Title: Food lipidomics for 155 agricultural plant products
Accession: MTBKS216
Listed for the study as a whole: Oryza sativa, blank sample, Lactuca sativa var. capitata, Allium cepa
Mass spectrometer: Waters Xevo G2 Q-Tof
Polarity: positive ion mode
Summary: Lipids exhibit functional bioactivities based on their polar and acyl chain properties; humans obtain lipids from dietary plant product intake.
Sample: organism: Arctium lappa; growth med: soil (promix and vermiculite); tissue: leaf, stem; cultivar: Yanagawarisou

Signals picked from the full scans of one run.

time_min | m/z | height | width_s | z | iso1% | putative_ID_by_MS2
0.25 | 138.055 | 6.9e3 | 3 | 1 | 13 |
0.28 | 387.121 | 6.0e5 | 6 | 1 | 20 |
0.28 | 735.280 | 4.9e4 | 6 | 1 | 40 |
0.28 | 540.211 | 1.7e3 | 9 | - | - |
0.28 | 245.118 | 1.7e3 | 12 | - | - |
0.28 | 227.110 | 1.6e3 | 11 | - | - |
0.32 | 229.123 | 4.7e5 | 10 | 1 | 17 | C15H17O2+
0.32 | 247.133 | 3.4e5 | 10 | 1 | 16 | C15H19O3+
0.32 | 201.128 | 1.1e5 | 10 | 1 | 18 | C14H17O+
0.32 | 183.117 | 9.7e4 | 10 | 1 | 15 | C14H15+
0.32 | 349.165 | 5.8e4 | 10 | 1 | 20 |
0.32 | 211.112 | 4.3e4 | 10 | 1 | 17 |
0.32 | 185.133 | 4.0e4 | 10 | 1 | 14 |
0.32 | 219.138 | 3.1e4 | 12 | - | - |
0.32 | 371.146 | 2.7e4 | 10 | 1 | 18 |
0.32 | 217.123 | 2.6e4 | 10 | 1 | 15 |
0.32 | 331.154 | 2.3e4 | 10 | 1 | 19 |
0.32 | 189.091 | 2.0e4 | 10 | 1 | 17 |
0.32 | 173.133 | 1.9e4 | 10 | 1 | 13 |
0.32 | 203.143 | 1.8e4 | 9 | - | - |
0.32 | 187.076 | 1.6e4 | 10 | 1 | 13 |
0.32 | 199.112 | 1.1e4 | 9 | 1 | 15 |
0.32 | 143.086 | 1.1e4 | 9 | - | - |
0.32 | 157.102 | 1.1e4 | 10 | 1 | 12 |
0.32 | 141.056 | 8.2e3 | 10 | - | - |
0.32 | 197.082 | 7.9e3 | 8 | - | - |
0.32 | 149.061 | 6.3e3 | 10 | 1 | 10 |
0.32 | 131.086 | 4.7e3 | 10 | - | - |
0.32 | 151.076 | 4.0e3 | 10 | - | - |
0.32 | 203.108 | 3.8e3 | 9 | - | - |
0.32 | 165.091 | 3.5e3 | 10 | - | - |
0.32 | 129.071 | 3.2e3 | 10 | - | - |
0.32 | 193.101 | 3.2e3 | 9 | - | - |
0.32 | 135.081 | 3.1e3 | 9 | - | - |
0.32 | 105.071 | 3.1e3 | 9 | - | - |
0.32 | 159.118 | 2.9e3 | 9 | - | - |
0.32 | 161.061 | 2.8e3 | 9 | - | - |
0.32 | 167.071 | 2.5e3 | 11 | - | - |
0.32 | 111.082 | 2.3e3 | 9 | - | - |
0.32 | 187.112 | 2.3e3 | 9 | - | - |
0.32 | 117.071 | 2.2e3 | 7 | - | - |
0.32 | 171.082 | 1.9e3 | 13 | - | - |
0.32 | 133.102 | 1.9e3 | 12 | - | - |
0.32 | 107.087 | 1.9e3 | 9 | - | - |
0.32 | 181.101 | 1.7e3 | 7 | - | - |
0.32 | 119.086 | 1.5e3 | 9 | - | - |
0.36 | 366.191 | 5.7e5 | 10 | 1 | 22 |
0.36 | 714.346 | 3.0e4 | 9 | - | - |
0.36 | 719.304 | 1.8e4 | 9 | - | - |
0.36 | 289.180 | 1.4e4 | 10 | 1 | 20 |
0.36 | 380.207 | 1.1e4 | 9 | 1 | 22 |
0.36 | 171.118 | 1.0e4 | 9 | - | - |
0.36 | 163.077 | 4.3e3 | 12 | - | - |
0.36 | 145.102 | 3.8e3 | 10 | - | - |
0.36 | 229.085 | 3.3e3 | 13 | - | - |
0.36 | 191.106 | 2.8e3 | 10 | - | - |
0.36 | 261.186 | 2.7e3 | 9 | - | - |
0.36 | 175.076 | 2.6e3 | 9 | - | - |
0.36 | 313.145 | 2.1e3 | 9 | - | - |
0.36 | 721.311 | 2.0e3 | 9 | - | - |
0.36 | 307.193 | 1.6e3 | 9 | - | - |
0.36 | 121.067 | 1.5e3 | 12 | - | - |
0.43 | 195.139 | 2.3e3 | 9 | 1 | 11 |
0.46 | 231.138 | 3.7e3 | 9 | 1 | 17 |
0.49 | 350.196 | 1.4e4 | 8 | - | - |
0.49 | 333.171 | 7.8e3 | 8 | 1 | 17 |
0.49 | 687.314 | 2.2e3 | 5 | - | - |
0.49 | 355.152 | 1.7e3 | 8 | - | - |
0.51 | 364.213 | 1.8e3 | 8 | - | - |
0.55 | 209.117 | 4.2e3 | 9 | - | - |
0.69 | 225.196 | 3.9e3 | 8 | 1 | 10 |
0.73 | 213.150 | 1.6e3 | 2 | - | - |
0.77 | 275.200 | 1.8e3 | 7 | - | - |
0.79 | 227.064 | 1.9e3 | 6 | - | - |
0.79 | 267.186 | 1.8e3 | 4 | - | - |
0.85 | 293.211 | 1.0e4 | 9 | 1 | 23 |
0.86 | 275.199 | 2.8e3 | 3 | 1 | 32 |
0.88 | 181.119 | 2.0e3 | 3 | - | - |
0.88 | 181.124 | 1.7e3 | 3 | - | - |
0.90 | 227.164 | 4.1e3 | 7 | - | - |
0.94 | 275.201 | 2.6e3 | 7 | - | - |
0.98 | 217.159 | 1.5e3 | 4 | - | - |
1.01 | 235.169 | 2.0e3 | 7 | - | - |
1.15 | 599.409 | 4.0e3 | 7 | - | - |
1.16 | 600.413 | 1.6e3 | 9 | - | - |
1.19 | 275.199 | 3.4e3 | 7 | 1 | 24 |
1.19 | 277.216 | 1.8e3 | 5 | - | - |
1.19 | 293.210 | 1.8e3 | 7 | - | - |
1.26 | 694.403 | 1.6e3 | 7 | - | - |
1.26 | 316.284 | 5.4e3 | 7 | 1 | 21 |
1.27 | 279.158 | 2.9e3 | 6 | 1 | 18 |
1.27 | 299.222 | 1.5e3 | 7 | - | - |
1.30 | 149.023 | 1.0e4 | 6 | 1 | 10 |
1.32 | 205.086 | 2.2e3 | 5 | - | - |
1.35 | 281.164 | 2.9e3 | 5 | - | - |
1.42 | 999.805 | 2.5e3 | 4 | 2 | 63 |
1.42 | 999.553 | 2.1e3 | 4 | 2 | 100 |
1.45 | 313.235 | 1.7e3 | 6 | 1 | 22 |
1.48 | 515.323 | 2.4e3 | 6 | - | - |
1.50 | 353.268 | 2.9e4 | 6 | 1 | 23 |
1.50 | 532.347 | 1.7e4 | 6 | 1 | 29 |
1.50 | 497.309 | 8.8e3 | 6 | 1 | 30 |
1.50 | 537.302 | 6.6e3 | 10 | 1 | 26 |
1.50 | 261.222 | 4.3e3 | 6 | 1 | 17 |
1.50 | 1051.619 | 3.7e3 | 6 | 1 | 54 |
1.50 | 832.613 | 2.4e3 | 4 | - | - |
1.51 | 318.300 | 4.5e3 | 6 | 1 | 31 |
1.51 | 409.273 | 4.4e3 | 6 | 1 | 26 |
1.51 | 335.259 | 3.9e3 | 5 | 1 | 22 |
1.60 | 584.416 | 3.3e3 | 9 | - | - |
1.62 | 583.413 | 7.2e3 | 9 | - | - |
1.62 | 311.176 | 2.8e3 | 5 | - | - |
1.67 | 584.426 | 1.6e3 | 3 | - | - |
1.70 | 520.338 | 5.2e3 | 6 | 1 | 30 |
1.71 | 409.272 | 2.8e3 | 5 | 1 | 34 |
1.71 | 228.233 | 2.1e3 | 4 | - | - |
1.73 | 618.425 | 2.5e3 | 5 | - | - |
1.75 | 601.421 | 1.5e3 | 6 | - | - |
1.78 | 274.159 | 1.5e3 | 5 | - | - |
1.78 | 545.347 | 2.6e3 | 2 | - | - |
1.80 | 504.323 | 1.5e4 | 4 | 1 | 30 |
1.80 | 487.296 | 7.2e3 | 4 | 1 | 31 |
1.80 | 355.284 | 2.4e3 | 4 | - | - |
1.81 | 546.367 | 1.9e3 | 4 | - | - |
1.83 | 228.232 | 4.8e3 | 5 | 1 | 16 |
1.84 | 995.806 | 1.6e4 | 4 | 1 | 16 |
1.84 | 995.557 | 1.4e4 | 4 | 2 | 98 |
1.84 | 996.307 | 9.0e3 | 4 | 1 | 4 |
1.84 | 995.303 | 5.5e3 | 4 | - | - |
1.84 | 742.476 | 2.3e3 | 5 | - | - |
1.84 | 1326.743 | 2.1e3 | 4 | 3 | 188 |
1.88 | 740.458 | 5.8e3 | 5 | 1 | 41 |
1.88 | 745.412 | 2.3e3 | 4 | 1 | 37 |
1.89 | 618.423 | 2.4e3 | 4 | - | - |
1.90 | 496.338 | 5.5e3 | 4 | 1 | 29 |
1.92 | 601.426 | 1.6e3 | 3 | - | - |
1.96 | 991.554 | 2.0e4 | 4 | 2 | 90 |
1.96 | 991.804 | 1.9e4 | 4 | 2 | 64 |
1.96 | 991.301 | 7.4e3 | 4 | - | - |
1.96 | 1321.410 | 2.9e3 | 4 | 3 | 238 |
1.97 | 393.281 | 2.3e3 | 4 | 1 | 38 |
1.97 | 995.305 | 1.5e3 | 3 | - | - |
1.98 | 261.222 | 5.5e3 | 4 | 1 | 17 |
1.98 | 384.311 | 4.3e3 | 4 | 1 | 25 |
1.98 | 370.295 | 3.4e3 | 4 | 1 | 22 |
1.98 | 243.212 | 1.6e3 | 4 | - | - |
1.98 | 335.258 | 1.5e3 | 4 | - | - |
1.98 | 297.208 | 1.5e3 | 3 | 1 | 23 |
2.00 | 353.269 | 1.6e4 | 4 | 1 | 24 |
2.00 | 375.258 | 6.2e3 | 4 | - | - |
2.04 | 619.432 | 1.3e4 | 4 | 1 | 44 |
2.04 | 618.426 | 1.1e4 | 4 | - | - |
2.06 | 889.544 | 1.6e3 | 4 | - | - |
2.07 | 888.529 | 4.1e3 | 4 | 1 | 61 |
2.07 | 686.448 | 2.4e3 | 2 | 1 | 46 |
2.07 | 893.483 | 1.8e3 | 3 | 1 | 38 |
2.07 | 203.181 | 4.9e3 | 4 | 1 | 17 |
2.10 | 259.207 | 2.0e3 | 3 | - | - |
2.13 | 620.427 | 2.0e3 | 7 | 1 | 16 |
2.14 | 602.429 | 1.8e3 | 16 | - | - |
2.14 | 620.438 | 1.7e3 | 4 | 1 | 19 |
2.15 | 771.503 | 4.6e3 | 3 | 1 | 43 |
2.15 | 609.448 | 3.6e3 | 3 | - | - |
2.15 | 822.531 | 3.1e3 | 3 | 1 | 54 |
2.15 | 788.509 | 3.0e3 | 4 | 1 | 48 |
2.15 | 824.541 | 2.6e3 | 4 | 1 | 36 |
2.15 | 787.496 | 2.5e3 | 5 | - | - |
2.15 | 625.440 | 1.9e3 | 5 | 1 | 45 |
2.15 | 845.498 | 1.5e3 | 4 | - | - |
2.16 | 383.316 | 5.9e3 | 5 | 1 | 26 |
2.16 | 840.540 | 3.8e3 | 5 | 1 | 45 |
2.16 | 838.528 | 2.7e3 | 5 | 1 | 55 |
2.16 | 856.537 | 1.6e3 | 6 | 1 | 70 |
2.16 | 566.379 | 1.4e5 | 5 | 1 | 33 |
2.18 | 512.332 | 1.7e3 | 3 | - | - |
2.18 | 712.467 | 1.5e3 | 5 | 1 | 31 |
2.23 | 704.484 | 1.6e3 | 5 | - | - |
2.25 | 282.280 | 5.2e3 | 4 | - | - |
2.28 | 315.253 | 4.3e4 | 4 | 1 | 23 |
2.28 | 355.284 | 1.8e4 | 4 | 1 | 21 |
2.28 | 263.238 | 1.8e4 | 5 | 1 | 20 |
2.28 | 337.274 | 9.9e3 | 5 | - | - |
2.28 | 377.266 | 7.9e3 | 5 | 1 | 16 |
2.28 | 372.311 | 6.8e3 | 4 | 1 | 26 |
2.28 | 245.227 | 6.1e3 | 5 | - | - |
2.28 | 259.192 | 3.5e3 | 4 | - | - |
2.32 | 1154.985 | 5.5e3 | 4 | 3 | 108 |
2.32 | 800.506 | 1.9e3 | 6 | 1 | 64 |
2.32 | 646.457 | 1.7e3 | 7 | - | - |
2.33 | 726.476 | 3.5e4 | 4 | 1 | 44 |
2.33 | 731.433 | 9.4e3 | 6 | 1 | 44 |
2.33 | 529.388 | 8.3e3 | 3 | 1 | 40 |
2.33 | 772.481 | 3.2e3 | 4 | - | - |
2.33 | 547.399 | 2.7e3 | 3 | 1 | 31 |
2.33 | 691.440 | 1.6e3 | 7 | - | - |
2.35 | 702.466 | 1.6e3 | 6 | - | - |
2.36 | 256.264 | 1.4e4 | 4 | 1 | 16 |
2.37 | 619.431 | 2.4e3 | 6 | 1 | 46 |
2.39 | 738.473 | 5.7e3 | 3 | 1 | 27 |
2.39 | 559.398 | 3.8e3 | 4 | 1 | 30 |
